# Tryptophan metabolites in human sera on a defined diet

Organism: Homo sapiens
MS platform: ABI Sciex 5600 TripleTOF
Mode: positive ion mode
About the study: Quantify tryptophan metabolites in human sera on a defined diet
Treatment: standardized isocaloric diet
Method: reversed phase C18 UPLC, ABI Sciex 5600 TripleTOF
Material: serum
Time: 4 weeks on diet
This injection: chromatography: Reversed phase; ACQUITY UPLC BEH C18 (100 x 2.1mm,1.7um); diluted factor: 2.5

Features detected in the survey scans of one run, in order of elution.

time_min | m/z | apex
3.11 | 292.136 | 1.9e2
3.11 | 195.142 | 1.9e2
3.11 | 383.339 | 1.4e2
3.11 | 147.127 | 1.4e2
3.11 | 358.244 | 1.4e2
3.11 | 140.085 | 1.4e2
3.11 | 110.018 | 1.1e2
3.11 | 95.056 | 1.1e2
3.11 | 72.085 | 9.3e1
3.11 | 150.039 | 9.0e1
3.11 | 125.998 | 8.9e1
3.11 | 211.127 | 8.8e1
3.11 | 102.063 | 7.4e1
3.11 | 179.124 | 6.5e1
3.15 | 121.074 | 1.9e2
3.15 | 187.997 | 1.4e2
3.15 | 68.998 | 4.1e1
3.18 | 125.071 | 1.8e2
3.18 | 194.137 | 1.7e2
3.18 | 142.099 | 1.6e2
3.18 | 115.048 | 1.0e2
3.18 | 143.094 | 8.2e1
3.22 | 167.088 | 3.3e2
3.22 | 127.087 | 2.2e2
3.26 | 109.074 | 3.0e2
3.26 | 173.097 | 2.8e2
3.26 | 121.039 | 2.2e2
3.26 | 81.075 | 1.9e2
3.26 | 111.053 | 1.9e2
3.26 | 70.069 | 4.8e1
3.30 | 197.149 | 3.8e2
3.30 | 247.157 | 3.1e2
3.30 | 141.104 | 2.8e2
3.30 | 274.044 | 2.6e2
3.30 | 175.994 | 1.6e2
3.30 | 169.114 | 1.4e2
3.30 | 170.098 | 1.2e2
3.30 | 135.057 | 1.2e2
3.30 | 271.295 | 1.2e2
3.30 | 229.171 | 1.1e2
3.30 | 184.115 | 1.1e2
3.30 | 154.101 | 1.0e2
3.30 | 202.127 | 8.9e1
3.30 | 219.130 | 8.5e1
3.30 | 303.919 | 8.4e1
3.30 | 139.052 | 7.3e1
3.30 | 227.164 | 6.9e1
3.30 | 327.115 | 6.1e1
3.30 | 218.952 | 5.7e1
3.34 | 270.920 | 1.9e2
3.34 | 97.073 | 1.4e2
3.34 | 153.069 | 1.1e2
3.34 | 59.052 | 1.0e2
3.34 | 61.011 | 9.6e1
3.38 | 139.088 | 6.9e2
3.38 | 129.081 | 5.4e2
3.38 | 157.100 | 4.6e2
3.38 | 199.118 | 4.4e2
3.38 | 391.330 | 3.7e2
3.38 | 143.133 | 3.3e2
3.38 | 313.181 | 3.0e2
3.38 | 110.069 | 2.7e2
3.38 | 126.067 | 2.6e2
3.38 | 279.124 | 2.3e2
3.38 | 258.917 | 2.3e2
3.38 | 371.358 | 2.3e2
3.38 | 355.149 | 2.2e2
3.38 | 111.089 | 2.1e2
3.38 | 253.208 | 2.1e2
3.38 | 351.343 | 2.0e2
3.38 | 201.977 | 1.7e2
3.38 | 172.113 | 1.7e2
3.38 | 197.937 | 1.7e2
3.38 | 258.127 | 1.7e2
3.38 | 146.072 | 1.7e2
3.38 | 203.112 | 1.6e2
3.38 | 141.178 | 1.6e2
3.38 | 94.073 | 1.6e2
3.38 | 130.170 | 1.5e2
3.38 | 151.091 | 1.5e2
3.38 | 128.080 | 1.5e2
3.38 | 161.989 | 1.5e2
3.38 | 93.077 | 1.4e2
3.38 | 235.196 | 1.4e2
3.38 | 124.051 | 1.4e2
3.38 | 372.148 | 1.4e2
3.38 | 171.080 | 1.3e2
3.38 | 257.130 | 1.2e2
3.38 | 167.051 | 1.1e2
3.38 | 115.949 | 1.1e2
3.38 | 153.107 | 1.1e2
3.38 | 238.970 | 1.0e2
3.38 | 173.977 | 1.0e2
3.38 | 87.950 | 9.9e1
3.38 | 108.053 | 9.0e1
3.38 | 225.986 | 7.2e1
3.38 | 146.094 | 7.0e1
3.38 | 132.980 | 6.6e1
3.38 | 381.324 | 6.6e1
3.38 | 130.019 | 6.6e1
3.38 | 132.015 | 5.0e1
3.38 | 115.061 | 4.1e1
3.41 | 136.934 | 2.6e2
3.41 | 101.067 | 2.2e2
3.41 | 100.083 | 1.9e2
3.41 | 145.063 | 1.8e2
3.41 | 163.092 | 1.7e2
3.41 | 123.091 | 1.6e2
3.41 | 64.001 | 1.5e2
3.41 | 95.092 | 1.3e2
3.41 | 74.065 | 8.0e1
3.41 | 128.119 | 8.0e1
3.41 | 145.146 | 6.0e1
3.41 | 148.108 | 5.7e1
3.45 | 118.096 | 7.2e2
3.45 | 124.976 | 7.2e2
3.45 | 177.966 | 6.6e2
3.45 | 149.107 | 5.7e2
3.45 | 465.498 | 5.0e2
3.45 | 115.096 | 4.8e2
3.45 | 114.981 | 4.5e2
3.45 | 212.995 | 3.9e2
3.45 | 220.135 | 3.8e2
3.45 | 213.147 | 3.8e2
3.45 | 219.198 | 3.6e2
3.45 | 241.279 | 3.6e2
3.45 | 100.965 | 3.5e2
3.45 | 341.135 | 3.5e2
3.45 | 193.941 | 3.3e2
3.45 | 335.165 | 3.2e2
3.45 | 182.981 | 2.8e2
3.45 | 176.089 | 2.8e2
3.45 | 169.103 | 2.7e2
3.45 | 153.142 | 2.6e2
3.45 | 235.193 | 2.2e2
3.45 | 212.904 | 2.0e2
3.45 | 132.077 | 2.0e2
3.45 | 86.067 | 2.0e2
3.45 | 83.054 | 1.9e2
3.45 | 163.955 | 1.8e2
3.45 | 125.110 | 1.6e2
3.45 | 270.308 | 1.5e2
3.45 | 113.044 | 1.5e2
3.45 | 105.079 | 1.4e2
3.45 | 215.040 | 1.4e2
3.45 | 135.130 | 1.4e2
3.45 | 210.134 | 1.4e2
3.45 | 121.112 | 1.3e2
3.45 | 189.025 | 1.3e2
3.45 | 142.951 | 1.3e2
3.45 | 172.994 | 1.2e2
3.45 | 221.110 | 1.0e2
3.45 | 113.142 | 1.0e2
3.45 | 84.088 | 9.7e1
3.45 | 109.037 | 7.3e1
3.49 | 156.118 | 1.1e2
3.57 | 203.075 | 3.7e2
3.57 | 160.979 | 5.3e1
3.61 | 180.083 | 1.0e2
3.61 | 223.089 | 5.5e1
3.61 | 108.090 | 5.4e1
3.61 | 223.193 | 4.9e1
3.68 | 173.095 | 1.6e2
3.68 | 153.141 | 1.6e2
3.68 | 218.127 | 1.4e2
3.68 | 154.100 | 1.3e2
3.68 | 178.104 | 9.9e1
3.68 | 172.149 | 9.5e1
3.68 | 116.986 | 7.3e1
3.68 | 161.029 | 7.1e1
3.68 | 158.097 | 7.0e1
3.68 | 239.263 | 6.7e1
3.68 | 133.941 | 6.2e1
3.68 | 119.100 | 5.6e1
3.68 | 148.949 | 5.0e1
3.72 | 166.102 | 3.5e2
3.72 | 125.075 | 7.1e1
3.72 | 167.122 | 5.9e1
3.72 | 201.097 | 4.9e1
3.72 | 91.512 | 4.6e1
3.72 | 171.167 | 3.9e1
3.76 | 145.943 | 6.5e2
3.76 | 136.074 | 6.1e2
3.76 | 132.113 | 4.0e2
3.76 | 391.330 | 3.9e2
3.76 | 130.062 | 3.5e2
3.76 | 128.962 | 3.3e2
3.76 | 205.109 | 3.3e2
3.76 | 202.128 | 3.1e2
3.76 | 358.244 | 2.9e2
3.76 | 144.114 | 2.7e2
3.76 | 156.115 | 2.6e2
3.76 | 126.975 | 2.5e2
3.76 | 100.083 | 2.5e2
3.76 | 137.074 | 2.5e2
3.76 | 270.315 | 2.4e2
3.76 | 239.114 | 2.4e2
3.76 | 155.095 | 2.2e2
3.76 | 288.932 | 2.0e2
3.76 | 384.346 | 2.0e2
